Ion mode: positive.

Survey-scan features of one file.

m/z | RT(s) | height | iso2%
600.547 | 969 | 6.4e1 | -
692.709 | 969 | 5.4e1 | -
645.609 | 969 | 5.0e1 | -
430.918 | 969 | 4.6e1 | -
480.448 | 969 | 3.5e1 | -
716.701 | 969 | 3.2e1 | -
504.453 | 969 | 2.8e1 | -
421.342 | 969 | 2.2e1 | -
752.714 | 969 | 2.1e1 | -
760.759 | 969 | 1.8e1 | -
553.541 | 969 | 6.5e1 | -
642.589 | 969 | 6.0e1 | -
625.550 | 969 | 2.9e1 | -
143.073 | 969 | 2.8e1 | -
597.495 | 969 | 2.5e1 | -
742.704 | 969 | 2.3e1 | -
577.553 | 970 | 6.1e1 | -
498.498 | 970 | 5.2e1 | -
671.617 | 970 | 3.8e1 | -
712.678 | 970 | 3.6e1 | -
655.589 | 970 | 2.9e1 | -
693.698 | 970 | 2.9e1 | -
470.472 | 970 | 2.4e1 | -
674.650 | 970 | 6.7e1 | -
569.591 | 970 | 5.4e1 | -
586.533 | 970 | 4.9e1 | -
572.517 | 970 | 4.6e1 | -
700.669 | 970 | 3.9e1 | -
685.626 | 970 | 2.9e1 | -
731.726 | 970 | 2.6e1 | -
664.667 | 971 | 7.4e1 | -
676.668 | 971 | 7.1e1 | -
520.481 | 971 | 5.6e1 | -
659.624 | 971 | 5.3e1 | -
484.482 | 971 | 4.4e1 | -
698.646 | 971 | 3.8e1 | -
526.537 | 971 | 6.1e1 | -
637.633 | 971 | 4.7e1 | -
136.024 | 971 | 2.0e1 | -
102.092 | 971 | 1.8e1 | -
